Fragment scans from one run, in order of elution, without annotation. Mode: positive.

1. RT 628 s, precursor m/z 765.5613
mz <- c(226.9502, 313.2719, 430.9144, 497.3063, 498.9017, 509.2687, 510.2776, 566.8891, 634.8665, 763.5042)
intensity <- c(520, 227, 332, 419, 181, 1000, 303, 229, 183, 491)

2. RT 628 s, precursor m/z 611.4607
mz <- c(243.1743, 254.2422, 272.2083, 374.8785, 478.0292, 540.9013, 541.4153, 608.4062, 609.3708, 609.9422)
intensity <- c(712, 743, 924, 757, 818, 727, 697, 864, 1000, 833)

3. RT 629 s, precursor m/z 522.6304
mz <- c(249.1479, 270.3134, 271.3159, 388.8521, 389.2526, 456.8465, 473.2545, 485.3678, 519.3099, 520.5746)
intensity <- c(431, 541, 560, 1000, 440, 422, 486, 422, 486, 578)

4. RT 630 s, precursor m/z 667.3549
mz <- c(226.9481, 311.2964, 465.2269, 466.2292, 549.2859, 593.2726, 594.2785, 608.2924, 635.2759, 665.3287)
intensity <- c(299, 180, 313, 208, 503, 1000, 311, 174, 291, 170)

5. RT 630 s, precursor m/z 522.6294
mz <- c(123.1137, 184.8855, 270.3148, 330.8458, 344.8022, 388.8193, 452.3444, 457.8416, 485.2926, 519.8320)
intensity <- c(558, 1000, 616, 779, 558, 651, 942, 570, 640, 733)

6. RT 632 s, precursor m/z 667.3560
mz <- c(226.9496, 473.2279, 503.2390, 549.2794, 559.2684, 560.2770, 577.2827, 578.2913, 593.2691, 665.3334)
intensity <- c(346, 157, 248, 234, 519, 211, 163, 182, 275, 1000)

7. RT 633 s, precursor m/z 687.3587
mz <- c(226.9485, 509.1971, 541.2195, 556.2411, 655.2844, 656.2963, 657.3026, 683.4346, 684.4327, 685.4398)
intensity <- c(414, 382, 586, 545, 421, 1000, 834, 494, 450, 518)

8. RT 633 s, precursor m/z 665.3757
mz <- c(226.9530, 503.2523, 549.2877, 550.2747, 559.2708, 560.2692, 561.2671, 587.2631, 633.3072, 634.3126)
intensity <- c(450, 158, 161, 148, 1000, 823, 208, 243, 228, 195)

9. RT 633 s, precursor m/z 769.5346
mz <- c(158.9637, 226.9504, 430.9140, 498.8965, 566.8937, 589.4832, 765.5055, 765.5320, 766.5131, 767.5255)
intensity <- c(567, 652, 464, 464, 397, 375, 509, 357, 1000, 339)

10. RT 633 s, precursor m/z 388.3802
mz <- c(105.0685, 122.0933, 149.0146, 150.1806, 184.8910, 249.9215, 269.9867, 284.2926, 386.1883, 386.2410)
intensity <- c(817, 1000, 690, 606, 606, 662, 648, 690, 606, 606)

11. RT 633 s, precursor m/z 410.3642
mz <- c(95.0898, 125.1338, 189.0170, 217.1595, 285.0717, 340.1724, 352.7267, 353.1604, 382.1819, 405.6995)
intensity <- c(785, 877, 646, 800, 661, 954, 954, 646, 877, 1000)

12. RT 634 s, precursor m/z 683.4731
mz <- c(509.1954, 538.2245, 541.2140, 542.2190, 555.2392, 556.2464, 599.2606, 642.2678, 656.2952, 657.3034)
intensity <- c(350, 207, 531, 207, 306, 464, 263, 227, 821, 1000)

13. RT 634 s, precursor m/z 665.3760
mz <- c(226.9515, 362.9249, 430.9158, 549.2852, 559.2682, 560.2729, 587.2651, 633.3091, 634.3118, 663.4507)
intensity <- c(389, 217, 361, 189, 1000, 697, 250, 746, 415, 309)

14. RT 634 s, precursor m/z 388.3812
mz <- c(103.0522, 105.0691, 136.1163, 149.0172, 177.1109, 331.1808, 337.0854, 371.2229, 386.2476, 386.3884)
intensity <- c(473, 1000, 336, 384, 432, 301, 301, 356, 301, 295)

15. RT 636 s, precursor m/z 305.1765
mz <- c(107.0852, 162.9004, 189.0006, 213.1134, 235.1261, 259.2128, 270.1371, 303.1010, 303.1463)
intensity <- c(520, 571, 649, 545, 533, 545, 533, 377, 1000)

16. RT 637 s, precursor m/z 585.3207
mz <- c(145.0999, 174.9348, 226.9491, 254.2540, 295.0952, 379.9286, 521.4308, 582.4015, 582.9060, 583.4014)
intensity <- c(243, 273, 263, 293, 243, 404, 268, 313, 444, 1000)

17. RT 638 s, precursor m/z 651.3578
mz <- c(226.9568, 550.4468, 563.2564, 578.2830, 585.2864, 586.2770, 605.2685, 644.7988, 648.4136, 649.4587)
intensity <- c(658, 329, 494, 842, 1000, 500, 373, 367, 696, 595)

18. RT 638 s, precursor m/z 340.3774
mz <- c(191.9012, 256.2605, 301.1302, 313.8995, 338.3391)
intensity <- c(376, 455, 445, 356, 1000)

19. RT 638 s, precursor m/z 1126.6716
mz <- c(142.1019, 226.9508, 372.1364, 396.1236, 430.9123, 469.3188, 562.2900, 563.2984, 564.3059, 1091.2554)
intensity <- c(95, 262, 91, 102, 166, 102, 313, 1000, 465, 96)

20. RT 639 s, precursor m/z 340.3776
mz <- c(134.9972, 207.0933, 221.1406, 240.2360, 263.1214, 280.0340, 302.2087, 303.3030, 318.2205, 338.3386)
intensity <- c(536, 607, 595, 571, 548, 631, 631, 1000, 643, 702)

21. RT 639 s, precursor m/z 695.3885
mz <- c(158.9681, 226.9468, 475.2195, 521.2811, 575.2585, 579.2971, 593.3113, 594.3141, 595.3191, 596.3264)
intensity <- c(158, 158, 277, 238, 208, 238, 183, 1000, 421, 156)

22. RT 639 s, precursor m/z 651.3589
mz <- c(134.0945, 226.9495, 268.2602, 320.8746, 420.8404, 477.2315, 578.2902, 585.2855, 623.2889, 648.4379)
intensity <- c(539, 1000, 915, 812, 470, 633, 744, 812, 624, 590)

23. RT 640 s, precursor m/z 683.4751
mz <- c(465.2294, 527.2042, 541.2178, 542.2434, 593.2719, 594.2761, 641.2692, 642.2814, 643.2879, 681.3297)
intensity <- c(431, 587, 425, 623, 862, 551, 527, 497, 1000, 886)

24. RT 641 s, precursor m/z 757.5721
mz <- c(226.9502, 301.1489, 358.1429, 359.1461, 360.1497, 453.2226, 471.2333, 472.2371, 754.5390, 755.4707)
intensity <- c(87, 80, 75, 303, 212, 138, 1000, 181, 120, 81)

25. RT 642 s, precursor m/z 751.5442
mz <- c(158.9608, 226.9489, 311.2542, 471.2350, 495.2916, 496.2933, 497.2955, 687.2965, 712.3742, 749.5134)
intensity <- c(66, 75, 98, 114, 1000, 331, 107, 83, 62, 102)

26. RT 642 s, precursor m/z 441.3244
mz <- c(158.9643, 226.9437, 234.0496, 306.8860, 315.1590, 409.7216, 438.2339, 438.5002, 439.2151, 439.5067)
intensity <- c(315, 254, 248, 293, 337, 298, 436, 1000, 271, 486)

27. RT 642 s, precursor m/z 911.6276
mz <- c(226.9508, 266.0892, 493.9997, 494.5802, 657.3421, 780.4876, 847.4932, 855.8223, 909.5251, 909.6343)
intensity <- c(1000, 275, 280, 370, 672, 355, 275, 302, 328, 291)

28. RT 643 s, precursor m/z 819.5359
mz <- c(226.9498, 301.1743, 441.3379, 495.2878, 496.2996, 751.4923, 752.4914, 753.5018, 774.4782, 816.5128)
intensity <- c(230, 207, 113, 689, 143, 1000, 367, 113, 113, 200)

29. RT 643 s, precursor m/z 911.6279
mz <- c(226.9478, 294.9340, 362.9303, 430.9047, 494.5656, 522.6018, 657.3484, 659.3840, 702.8814, 779.4953)
intensity <- c(379, 295, 343, 326, 383, 343, 1000, 300, 322, 405)

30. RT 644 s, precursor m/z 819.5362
mz <- c(226.9478, 495.2906, 496.2952, 751.4958, 752.4974, 753.4994, 779.5148, 815.5262, 816.5211, 817.5240)
intensity <- c(213, 296, 178, 1000, 599, 221, 138, 244, 196, 209)

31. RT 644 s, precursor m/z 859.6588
mz <- c(216.1456, 226.9523, 227.9484, 315.1496, 331.0675, 351.2736, 441.2935, 442.2987, 443.3066, 510.3275)
intensity <- c(57, 132, 60, 81, 52, 55, 1000, 293, 96, 53)

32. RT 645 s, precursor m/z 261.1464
mz <- c(105.9490, 122.1041, 176.0813, 178.9878, 205.1150, 215.0845, 217.0710, 259.0813, 259.1212, 259.2731)
intensity <- c(430, 419, 398, 409, 495, 430, 452, 409, 1000, 527)

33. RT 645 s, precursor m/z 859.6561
mz <- c(226.9532, 301.1909, 320.8512, 349.2804, 438.5026, 441.2958, 442.2994, 442.3542, 442.8064, 857.5675)
intensity <- c(130, 87, 85, 90, 93, 1000, 267, 81, 70, 97)

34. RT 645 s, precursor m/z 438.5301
mz <- c(226.0231, 252.8647, 261.9528, 267.7864, 306.8962, 315.1588, 325.2445, 366.1128, 392.3170, 436.3219)
intensity <- c(817, 733, 733, 750, 750, 900, 1000, 833, 900, 883)

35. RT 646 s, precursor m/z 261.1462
mz <- c(130.9963, 180.9427, 181.9427, 188.0578, 190.9822, 256.0630, 258.7484, 259.0817, 259.2109, 259.2816)
intensity <- c(941, 902, 725, 686, 1000, 961, 843, 725, 843, 765)

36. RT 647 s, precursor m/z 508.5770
mz <- c(111.0384, 215.0967, 226.9496, 256.2603, 284.2945, 340.3597, 371.1607, 441.2970, 443.3056, 470.3542)
intensity <- c(301, 295, 416, 318, 729, 364, 353, 1000, 422, 364)

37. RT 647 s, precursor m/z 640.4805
mz <- c(203.1165, 332.1844, 362.9294, 569.3135, 588.2612, 624.8707, 637.4963, 637.9537, 638.2926, 638.4658)
intensity <- c(679, 617, 704, 728, 617, 654, 654, 1000, 888, 988)

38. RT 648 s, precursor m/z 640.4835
mz <- c(109.0964, 173.1465, 217.1008, 255.2265, 265.2590, 283.1392, 290.2294, 362.9203, 470.7985, 638.4418)
intensity <- c(700, 657, 714, 686, 686, 671, 714, 1000, 829, 671)

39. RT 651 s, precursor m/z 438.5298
mz <- c(123.1137, 214.2482, 247.9151, 270.3205, 301.1780, 315.1560, 357.7459, 371.1591, 393.1068, 406.2209)
intensity <- c(713, 775, 650, 688, 713, 650, 700, 1000, 688, 662)

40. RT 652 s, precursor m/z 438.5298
mz <- c(171.0026, 226.9665, 233.9123, 296.1584, 301.1734, 394.8793, 402.7690, 404.2203, 436.2661, 436.3530)
intensity <- c(537, 537, 491, 528, 796, 500, 528, 509, 704, 1000)

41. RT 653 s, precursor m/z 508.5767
mz <- c(125.0577, 190.1236, 241.2656, 255.7946, 256.2634, 326.3435, 441.2942, 465.3502, 505.3462, 506.3655)
intensity <- c(309, 315, 315, 357, 1000, 351, 491, 303, 412, 364)

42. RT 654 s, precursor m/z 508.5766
mz <- c(102.0905, 142.9382, 226.9534, 256.2608, 273.3261, 284.2964, 317.0454, 441.2878, 482.3297, 506.3237)
intensity <- c(373, 347, 640, 1000, 327, 673, 327, 333, 333, 413)

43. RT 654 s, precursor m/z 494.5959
mz <- c(157.1750, 226.9505, 283.2598, 427.2149, 451.1007, 451.8026, 452.4797, 453.3623, 453.7851, 455.3198)
intensity <- c(208, 1000, 282, 212, 208, 260, 355, 264, 294, 585)

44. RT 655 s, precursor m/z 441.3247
mz <- c(216.8930, 294.9382, 306.8868, 315.1577, 329.2530, 371.1584, 438.2449, 438.5015, 439.3497, 439.5043)
intensity <- c(24, 28, 31, 53, 25, 47, 58, 1000, 36, 720)

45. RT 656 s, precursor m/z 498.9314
mz <- c(158.9626, 226.9517, 294.9333, 362.9226, 452.4777, 455.2999, 495.5674, 496.5668, 497.2585, 497.3624)
intensity <- c(325, 1000, 175, 345, 187, 126, 283, 206, 112, 120)

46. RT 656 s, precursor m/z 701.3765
mz <- c(158.9607, 226.9493, 227.9560, 430.9111, 450.3203, 509.1954, 541.2281, 556.2404, 656.2952, 657.3002)
intensity <- c(375, 785, 240, 1000, 306, 292, 388, 441, 234, 579)

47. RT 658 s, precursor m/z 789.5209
mz <- c(226.9513, 311.2532, 467.2554, 495.2866, 720.4464, 721.4844, 722.4880, 723.4818, 724.4921, 744.4712)
intensity <- c(150, 68, 177, 158, 74, 1000, 483, 229, 93, 93)

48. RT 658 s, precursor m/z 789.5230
mz <- c(226.9523, 271.1653, 467.2634, 495.2934, 721.4850, 722.4888, 722.5774, 723.4874, 787.4561, 787.5205)
intensity <- c(57, 51, 184, 236, 1000, 441, 76, 141, 63, 71)

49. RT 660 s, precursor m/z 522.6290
mz <- c(184.8877, 320.8596, 381.3066, 388.8464, 455.3086, 456.3235, 519.2646, 519.4370, 520.4480, 520.5756)
intensity <- c(943, 862, 828, 770, 586, 828, 632, 609, 586, 1000)

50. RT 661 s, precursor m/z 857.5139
mz <- c(226.9522, 242.9261, 438.4909, 441.2938, 442.2975, 495.2949, 496.2859, 721.4816, 722.4891, 723.4929)
intensity <- c(186, 83, 132, 90, 137, 143, 93, 1000, 552, 168)

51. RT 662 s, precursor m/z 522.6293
mz <- c(145.9380, 184.8892, 185.8918, 216.1433, 270.3143, 320.8629, 388.8350, 398.2700, 456.3148, 520.5703)
intensity <- c(288, 1000, 244, 337, 400, 429, 244, 239, 385, 366)

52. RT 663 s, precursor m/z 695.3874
mz <- c(503.2433, 504.2420, 549.2855, 550.2853, 593.2734, 594.2725, 649.3004, 650.3027, 693.2415, 693.4700)
intensity <- c(481, 223, 422, 114, 1000, 342, 187, 162, 813, 120)

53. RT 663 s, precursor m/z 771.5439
mz <- c(158.9602, 226.9492, 294.9319, 362.9252, 430.9088, 498.8986, 566.8864, 767.5201, 768.5312, 769.5205)
intensity <- c(241, 1000, 208, 238, 501, 271, 238, 247, 296, 222)

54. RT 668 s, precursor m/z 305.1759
mz <- c(176.1427, 184.1428, 238.0162, 303.1446)
intensity <- c(867, 1000, 800, 1000)

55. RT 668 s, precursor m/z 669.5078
mz <- c(158.9694, 226.9471, 227.9580, 235.1233, 269.2680, 362.9228, 430.9102, 667.3031, 667.3467, 667.3997)
intensity <- c(476, 631, 458, 405, 381, 672, 642, 428, 363, 1000)

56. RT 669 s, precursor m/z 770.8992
mz <- c(158.9618, 226.9503, 228.9479, 362.9240, 430.9133, 465.2121, 498.9004, 566.8844, 634.8779, 768.5285)
intensity <- c(238, 988, 145, 350, 917, 141, 1000, 429, 323, 143)

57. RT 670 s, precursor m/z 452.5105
mz <- c(113.1352, 184.8918, 212.2401, 226.9505, 231.2060, 269.3237, 293.1432, 370.9476, 379.7778, 393.2104)
intensity <- c(1000, 1000, 1000, 979, 896, 958, 938, 958, 875, 917)

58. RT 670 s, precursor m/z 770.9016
mz <- c(158.9654, 226.9502, 362.9235, 430.9115, 498.9023, 558.0892, 566.8896, 634.8791, 702.8664, 767.5134)
intensity <- c(123, 1000, 246, 311, 466, 106, 322, 476, 228, 134)

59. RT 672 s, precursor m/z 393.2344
mz <- c(158.9632, 188.9705, 189.0882, 226.9487, 254.8855, 255.1496, 275.1023, 313.1803, 366.7918, 391.0180)
intensity <- c(490, 146, 152, 1000, 167, 170, 170, 152, 149, 173)

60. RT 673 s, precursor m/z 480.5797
mz <- c(198.9962, 228.2252, 371.1616, 402.3070, 441.2920, 445.2776, 477.3900, 478.2776, 478.3719, 478.7870)
intensity <- c(371, 388, 354, 431, 1000, 379, 354, 354, 379, 474)

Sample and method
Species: Cyanobacteria
Acquired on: maXis
Preparation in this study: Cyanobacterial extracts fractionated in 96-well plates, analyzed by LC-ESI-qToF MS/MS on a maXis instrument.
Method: LC-ESI-qToF MS/MS, maXis
Dataset: Cyanobacteria
